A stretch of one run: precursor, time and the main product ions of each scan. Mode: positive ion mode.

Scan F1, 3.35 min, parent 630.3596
[156.054, 4]
[177.071, 4]
[184.070, 4]
[185.078, 4]
[190.078, 10]
[220.091, 5]
[238.102, 8]
[256.116, 7]
[312.199, 19]
[313.202, 5]
[407.285, 4]
[422.295, 9]
[424.310, 6]
[436.311, 4]
[437.242, 5]
[466.323, 16]
[467.327, 4]
[468.303, 44]
[469.305, 13]
[480.322, 12]
[481.325, 4]
[502.325, 36]
[503.328, 12]
[514.325, 6]
[532.336, 22]
[533.339, 8]
[550.347, 100]
[551.350, 35]
[552.352, 7]
[566.345, 4]
[568.359, 45]
[569.361, 13]
[586.369, 7]
[612.349, 22]
[613.353, 8]
[630.359, 79]

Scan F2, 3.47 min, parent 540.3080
[127.007, 20]
[145.019, 9]
[185.078, 13]
[186.085, 6]
[193.103, 3]
[211.115, 4]
[223.116, 5]
[230.043, 6]
[275.188, 3]
[293.120, 2]
[293.199, 11]
[294.202, 2]
[419.230, 8]
[420.234, 2]
[421.244, 2]
[435.226, 7]
[437.242, 100]
[438.245, 26]
[439.244, 7]
[453.237, 5]
[481.233, 4]
[494.301, 5]
[496.317, 81]
[497.320, 23]
[498.328, 14]
[499.332, 2]
[540.309, 4]

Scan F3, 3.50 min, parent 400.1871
[109.048, 10]
[137.070, 7]
[138.000, 4]
[166.022, 4]
[167.030, 7]
[168.038, 63]
[169.045, 37]
[170.050, 7]
[177.070, 11]
[178.074, 11]
[182.054, 27]
[183.062, 100]
[184.068, 24]
[185.061, 4]
[233.071, 4]
[244.064, 5]
[245.072, 13]
[248.095, 10]
[249.011, 6]
[274.099, 8]
[290.040, 7]
[291.047, 8]
[292.055, 6]
[293.199, 5]
[305.065, 13]
[306.072, 21]
[307.078, 9]
[308.085, 5]
[320.090, 6]
[321.096, 7]
[382.251, 6]
[392.676, 15]
[393.178, 8]
[393.677, 4]
[398.281, 5]
[400.188, 96]

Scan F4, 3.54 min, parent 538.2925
[127.007, 21]
[137.071, 2]
[145.019, 12]
[156.054, 2]
[183.062, 2]
[184.070, 3]
[185.078, 14]
[186.085, 5]
[201.074, 3]
[207.076, 2]
[209.093, 3]
[265.123, 2]
[291.184, 3]
[293.120, 3]
[293.198, 2]
[349.149, 2]
[417.215, 6]
[419.230, 4]
[421.246, 5]
[435.226, 100]
[436.229, 28]
[437.241, 51]
[438.244, 10]
[439.248, 2]
[451.221, 5]
[479.217, 3]
[480.321, 4]
[494.302, 61]
[495.305, 18]
[496.316, 54]
[497.319, 12]
[498.331, 15]
[538.293, 4]

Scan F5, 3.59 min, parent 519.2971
[185.078, 2]
[248.149, 2]
[261.146, 27]
[262.149, 5]
[290.198, 2]
[291.207, 5]
[304.204, 7]
[357.245, 2]
[416.231, 100]
[417.234, 26]
[418.231, 7]
[419.230, 6]
[432.226, 3]
[475.306, 36]
[476.309, 10]
[477.308, 3]
[478.306, 4]

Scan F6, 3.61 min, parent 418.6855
[86.029, 5]
[109.048, 10]
[137.070, 7]
[138.000, 6]
[167.029, 6]
[168.038, 59]
[169.045, 72]
[170.051, 16]
[182.055, 63]
[183.062, 100]
[184.069, 45]
[185.067, 5]
[212.110, 6]
[220.117, 4]
[236.149, 7]
[248.094, 7]
[272.138, 5]
[272.172, 44]
[273.175, 6]
[277.203, 8]
[292.100, 6]
[293.199, 11]
[295.215, 6]
[306.073, 10]
[318.121, 10]
[348.208, 7]
[349.215, 7]
[382.251, 16]
[398.284, 13]
[400.263, 19]
[401.266, 5]
[416.201, 11]
[416.296, 20]
[416.331, 27]
[416.701, 5]
[418.686, 49]

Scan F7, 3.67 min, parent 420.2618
[109.047, 13]
[120.054, 7]
[121.039, 6]
[127.006, 8]
[138.000, 9]
[162.070, 8]
[167.030, 22]
[168.037, 67]
[169.045, 65]
[170.051, 12]
[177.070, 68]
[178.074, 8]
[182.054, 79]
[183.062, 100]
[184.069, 92]
[185.076, 17]
[186.085, 7]
[208.115, 6]
[214.126, 11]
[226.127, 15]
[244.139, 14]
[260.108, 9]
[290.148, 7]
[300.109, 23]
[300.140, 9]
[304.216, 10]
[318.120, 43]
[318.232, 30]
[319.123, 7]
[387.226, 20]
[402.250, 59]
[403.254, 14]
[417.334, 24]
[418.176, 15]
[418.336, 8]
[420.262, 97]

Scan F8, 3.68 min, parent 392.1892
[109.048, 14]
[110.055, 5]
[137.070, 4]
[166.022, 6]
[167.029, 14]
[168.037, 74]
[169.044, 31]
[170.052, 10]
[177.070, 5]
[182.054, 48]
[183.062, 100]
[184.068, 29]
[185.062, 5]
[233.070, 5]
[245.071, 7]
[246.995, 4]
[248.094, 8]
[249.011, 4]
[274.098, 7]
[277.203, 4]
[290.040, 9]
[291.048, 9]
[292.055, 6]
[305.065, 14]
[306.072, 19]
[307.077, 8]
[308.086, 5]
[320.090, 5]
[321.096, 4]
[366.212, 5]
[377.165, 3]
[383.670, 3]
[384.677, 33]
[385.179, 16]
[385.678, 8]
[392.189, 89]

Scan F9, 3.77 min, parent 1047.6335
[421.247, 5]
[478.307, 4]
[480.322, 100]
[481.326, 28]
[482.324, 8]
[522.298, 3]
[524.313, 99]
[525.316, 30]
[526.315, 9]

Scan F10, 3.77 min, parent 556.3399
[127.007, 10]
[145.019, 15]
[184.069, 2]
[185.078, 18]
[186.084, 4]
[209.093, 3]
[237.090, 2]
[253.122, 3]
[271.134, 3]
[309.153, 2]
[421.247, 48]
[422.250, 13]
[423.247, 4]
[437.242, 2]
[453.274, 3]
[480.322, 3]
[512.350, 100]
[513.352, 38]
[514.350, 11]
[556.340, 4]

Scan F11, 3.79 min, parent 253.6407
[81.038, 8]
[91.023, 4]
[93.040, 4]
[95.056, 5]
[99.993, 4]
[102.026, 3]
[105.041, 6]
[107.057, 3]
[109.038, 2]
[109.074, 3]
[119.059, 4]
[121.075, 3]
[123.091, 4]
[125.999, 6]
[127.007, 100]
[128.009, 6]
[129.002, 4]
[133.076, 6]
[141.024, 3]
[143.002, 3]
[147.093, 3]
[152.988, 2]
[161.111, 2]
[165.106, 2]
[169.046, 3]
[170.053, 4]
[171.000, 3]
[177.117, 3]
[183.072, 2]
[184.070, 3]
[185.078, 19]
[186.086, 40]
[187.088, 4]
[188.083, 2]
[211.109, 3]
[230.079, 11]

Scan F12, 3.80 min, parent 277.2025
[79.023, 7]
[81.038, 10]
[91.025, 10]
[93.040, 6]
[95.020, 5]
[95.056, 8]
[99.993, 4]
[105.042, 10]
[107.058, 6]
[109.038, 4]
[109.073, 5]
[111.052, 3]
[117.044, 3]
[119.059, 6]
[121.075, 5]
[125.999, 11]
[127.007, 100]
[128.009, 6]
[131.061, 3]
[133.077, 10]
[135.093, 3]
[143.003, 5]
[147.093, 6]
[149.072, 4]
[165.108, 6]
[170.053, 5]
[171.000, 4]
[177.071, 11]
[177.117, 5]
[185.078, 27]
[186.086, 35]
[187.089, 4]
[211.108, 5]
[230.080, 10]
[253.122, 7]
[277.202, 3]

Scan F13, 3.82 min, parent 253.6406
[79.022, 3]
[81.038, 7]
[91.024, 4]
[93.040, 5]
[95.056, 6]
[105.042, 6]
[107.057, 5]
[109.074, 4]
[119.059, 5]
[121.075, 4]
[123.091, 6]
[125.998, 4]
[127.006, 100]
[128.009, 6]
[129.002, 6]
[133.077, 6]
[141.024, 4]
[143.003, 7]
[147.093, 5]
[149.109, 2]
[152.989, 5]
[153.026, 3]
[161.110, 4]
[168.037, 2]
[170.054, 3]
[171.001, 15]
[177.027, 3]
[185.078, 12]
[186.086, 30]
[187.089, 4]
[205.061, 3]
[209.092, 12]
[210.096, 3]
[230.079, 14]
[231.081, 3]
[237.090, 5]

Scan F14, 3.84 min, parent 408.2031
[109.048, 7]
[110.056, 3]
[141.024, 2]
[167.030, 5]
[168.037, 59]
[169.044, 16]
[170.049, 3]
[182.054, 26]
[183.062, 100]
[184.068, 18]
[185.060, 4]
[233.069, 3]
[245.071, 3]
[246.995, 4]
[248.094, 10]
[249.011, 3]
[274.099, 4]
[290.041, 4]
[291.048, 7]
[292.054, 3]
[305.064, 3]
[306.073, 27]
[307.077, 7]
[308.076, 3]
[320.089, 3]
[321.095, 2]
[379.251, 4]
[390.171, 5]
[392.190, 8]
[392.692, 4]
[394.254, 2]
[400.692, 3]
[408.203, 71]

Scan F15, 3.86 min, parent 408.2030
[109.048, 7]
[110.055, 3]
[141.023, 2]
[167.029, 5]
[168.037, 59]
[169.044, 16]
[170.037, 2]
[170.051, 3]
[182.054, 27]
[183.062, 100]
[184.067, 18]
[185.060, 4]
[233.069, 2]
[245.071, 2]
[246.995, 5]
[248.094, 9]
[249.011, 3]
[274.099, 4]
[290.041, 5]
[291.049, 8]
[292.054, 3]
[305.064, 3]
[306.073, 27]
[307.077, 8]
[308.076, 3]
[320.088, 4]
[321.097, 2]
[390.171, 5]
[391.252, 3]
[392.190, 9]
[392.690, 4]
[394.250, 4]
[400.691, 4]
[406.286, 4]
[408.203, 68]

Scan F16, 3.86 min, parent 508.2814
[127.007, 3]
[141.024, 11]
[165.105, 3]
[166.021, 11]
[168.038, 10]
[169.045, 9]
[170.053, 5]
[183.063, 9]
[184.068, 7]
[200.030, 3]
[212.031, 61]
[213.035, 7]
[214.047, 25]
[215.050, 3]
[223.111, 4]
[229.127, 3]
[251.107, 7]
[277.204, 10]
[295.215, 3]
[296.131, 5]
[324.127, 7]
[351.244, 4]
[409.245, 4]
[433.247, 3]
[435.263, 21]
[436.266, 6]
[464.290, 19]
[465.293, 5]
[466.306, 16]
[467.309, 3]
[478.270, 4]
[490.272, 5]
[493.294, 11]
[494.300, 3]
[506.266, 7]
[508.282, 100]

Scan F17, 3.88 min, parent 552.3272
[86.065, 4]
[104.078, 23]
[124.973, 4]
[183.062, 3]
[184.053, 100]
[185.057, 6]
[196.035, 2]
[214.047, 5]
[258.095, 3]
[277.203, 2]
[449.242, 5]
[451.255, 2]
[452.236, 3]
[506.266, 3]
[508.281, 11]
[509.285, 3]
[510.331, 3]
[512.347, 3]
[516.305, 3]
[534.317, 8]
[535.320, 2]
[550.345, 3]
[552.328, 12]

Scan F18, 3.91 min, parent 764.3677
[130.024, 10]
[164.049, 7]
[193.042, 6]
[194.062, 4]
[208.042, 49]
[209.045, 6]
[220.044, 5]
[226.054, 14]
[238.055, 50]
[239.059, 6]
[256.067, 25]
[257.067, 5]
[274.079, 33]
[275.082, 4]
[277.203, 23]
[278.207, 4]
[295.215, 10]
[352.222, 5]
[370.233, 4]
[418.235, 3]
[455.253, 100]
[456.256, 27]
[457.254, 8]
[473.264, 5]
[539.277, 4]
[577.294, 4]
[680.323, 34]
[681.327, 14]
[682.326, 4]
[710.334, 13]
[711.338, 5]
[728.346, 8]
[729.349, 3]
[746.357, 8]
[747.359, 3]
[764.367, 10]

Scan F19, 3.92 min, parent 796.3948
[130.024, 27]
[132.076, 30]
[177.070, 63]
[184.056, 33]
[185.078, 30]
[186.087, 39]
[208.042, 99]
[230.079, 35]
[238.056, 87]
[256.067, 50]
[274.080, 78]
[277.203, 69]
[293.199, 42]
[295.215, 34]
[330.230, 22]
[348.246, 40]
[396.271, 31]
[426.311, 25]
[449.274, 32]
[455.253, 76]
[456.253, 24]
[469.235, 46]
[471.256, 35]
[487.280, 100]
[488.286, 33]
[498.334, 46]
[712.349, 71]
[742.355, 22]
[750.511, 62]
[751.517, 24]
[752.513, 29]
[753.484, 41]
[754.489, 30]
[793.476, 43]
[794.501, 51]
[796.398, 30]

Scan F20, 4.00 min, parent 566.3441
[86.065, 3]
[104.078, 22]
[124.974, 3]
[177.070, 6]
[183.062, 2]
[184.053, 100]
[185.056, 6]
[199.035, 2]
[258.096, 3]
[270.114, 3]
[272.057, 5]
[277.203, 5]
[295.215, 3]
[435.317, 4]
[493.269, 8]
[494.274, 3]
[516.306, 16]
[517.310, 5]
[534.317, 13]
[535.319, 4]
[548.335, 3]
[564.364, 9]

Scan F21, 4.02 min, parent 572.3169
[116.044, 16]
[127.007, 14]
[130.025, 33]
[149.109, 22]
[177.071, 11]
[184.059, 12]
[185.078, 11]
[186.086, 88]
[195.119, 25]
[198.166, 12]
[230.080, 60]
[256.061, 17]
[262.116, 12]
[263.125, 34]
[269.155, 13]
[270.193, 11]
[277.203, 46]
[293.199, 29]
[295.215, 20]
[352.223, 12]
[356.683, 33]
[357.186, 16]
[380.310, 12]
[394.200, 26]
[394.704, 12]
[412.336, 15]
[416.197, 49]
[416.698, 19]
[455.253, 100]
[456.257, 28]
[480.322, 17]
[514.311, 13]
[526.319, 26]
[569.346, 17]
[570.323, 22]
[572.317, 13]

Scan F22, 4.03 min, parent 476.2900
[109.048, 2]
[120.054, 5]
[166.065, 2]
[168.037, 27]
[169.044, 7]
[183.062, 100]
[184.068, 19]
[185.061, 4]
[212.126, 3]
[230.137, 3]
[270.193, 5]
[276.146, 6]
[277.202, 4]
[295.216, 3]
[311.234, 5]
[312.241, 2]
[332.175, 5]
[396.283, 3]
[414.294, 23]
[415.298, 4]
[442.290, 3]
[460.301, 16]
[461.303, 4]
[463.283, 5]
[476.290, 18]

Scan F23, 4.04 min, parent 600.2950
[127.007, 6]
[149.109, 7]
[163.090, 8]
[167.121, 9]
[170.078, 5]
[177.070, 9]
[183.062, 6]
[184.055, 11]
[185.077, 7]
[186.086, 8]
[195.119, 6]
[223.116, 24]
[231.027, 7]
[272.105, 10]
[275.187, 15]
[277.202, 21]
[293.199, 100]
[294.203, 19]
[295.214, 15]
[305.064, 5]
[309.177, 7]
[312.243, 13]
[326.205, 6]
[352.221, 12]
[354.238, 9]
[370.231, 5]
[455.253, 85]
[456.256, 16]
[457.268, 47]
[469.301, 9]
[495.287, 5]
[527.276, 9]
[529.290, 6]
[581.322, 5]
[597.372, 8]
[598.350, 34]

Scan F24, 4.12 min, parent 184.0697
[80.017, 5]
[82.034, 3]
[94.035, 15]
[95.029, 2]
[96.040, 2]
[98.982, 2]
[103.027, 2]
[105.017, 2]
[109.049, 9]
[110.056, 4]
[110.987, 2]
[112.987, 6]
[113.995, 7]
[124.991, 6]
[126.011, 25]
[127.006, 22]
[128.014, 15]
[136.062, 7]
[136.992, 100]
[137.999, 51]
[139.005, 10]
[140.014, 9]
[151.009, 18]
[152.014, 2]
[154.021, 20]
[168.037, 19]
[169.045, 88]
[170.048, 8]
[171.045, 3]
[184.070, 6]

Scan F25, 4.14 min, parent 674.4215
[125.999, 2]
[127.007, 3]
[185.078, 100]
[186.084, 21]
[187.076, 4]
[195.119, 2]
[229.071, 11]
[230.079, 26]
[231.081, 3]
[612.419, 4]
[630.431, 30]
[631.434, 13]
[632.433, 4]
[656.410, 2]
[674.422, 26]

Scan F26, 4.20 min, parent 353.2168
[95.056, 2]
[99.992, 2]
[107.057, 2]
[127.006, 69]
[128.011, 5]
[129.002, 3]
[141.024, 2]
[163.089, 2]
[171.073, 6]
[183.074, 5]
[185.079, 3]
[197.092, 2]
[209.094, 1]
[226.127, 3]
[240.144, 2]
[276.221, 2]
[277.203, 2]
[294.229, 4]
[307.213, 2]
[335.207, 61]
[336.211, 10]
[337.213, 2]
[351.205, 3]
[351.291, 3]
[353.218, 100]

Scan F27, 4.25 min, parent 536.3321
[86.065, 4]
[104.078, 23]
[124.974, 4]
[184.053, 100]
[185.056, 6]
[258.096, 2]
[274.131, 3]
[516.306, 3]
[518.320, 5]
[534.316, 20]

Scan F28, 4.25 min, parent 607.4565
[99.051, 10]
[133.076, 7]
[147.093, 8]
[149.109, 10]
[151.088, 8]
[159.094, 10]
[163.090, 6]
[165.105, 6]
[167.085, 67]
[168.088, 8]
[177.107, 19]
[181.102, 6]
[191.124, 9]
[193.103, 5]
[195.119, 5]
[229.179, 6]
[247.191, 9]
[257.175, 13]
[275.187, 48]
[276.191, 10]
[277.163, 5]
[277.203, 15]
[279.217, 6]
[293.199, 100]
[294.202, 21]
[295.213, 14]
[311.210, 7]
[335.210, 13]
[353.221, 63]
[354.225, 12]
[379.311, 6]
[553.423, 5]
[571.434, 7]
[589.445, 8]
[604.388, 8]
[605.390, 6]

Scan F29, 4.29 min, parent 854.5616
[127.007, 9]
[145.019, 2]
[185.078, 2]
[339.164, 3]
[355.220, 6]
[421.246, 5]
[439.258, 13]
[440.260, 4]
[464.344, 4]
[483.249, 3]
[497.325, 3]
[498.333, 19]
[499.336, 6]
[542.324, 5]
[751.496, 2]
[808.555, 7]
[809.558, 3]
[810.571, 100]
[811.574, 50]
[812.575, 16]
[813.576, 3]
[854.561, 14]

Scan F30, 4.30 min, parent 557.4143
[86.066, 9]
[132.077, 3]
[142.099, 5]
[151.089, 4]
[169.045, 4]
[169.102, 3]
[183.062, 6]
[186.129, 4]
[196.150, 5]
[198.167, 20]
[233.134, 4]
[245.171, 19]
[259.192, 4]
[270.192, 4]
[277.203, 24]
[278.207, 5]
[294.230, 5]
[295.215, 19]
[296.218, 4]
[311.235, 12]
[312.241, 13]
[362.297, 6]
[368.272, 4]
[380.308, 100]
[381.312, 27]
[382.314, 4]
[398.320, 39]
[399.323, 11]
[412.336, 16]
[413.339, 4]
[537.331, 7]
[539.404, 19]
[540.406, 6]
[555.342, 81]
[555.396, 14]
[557.414, 44]

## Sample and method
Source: Alboleptonia adnatifolia
Instrument: impact HD
Run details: extract: methanol; setting: wild collected, mushroom festival, rural; material: mushroom fruiting body tissue
Data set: Mount Pisgah Mushrooms 2019 Samples
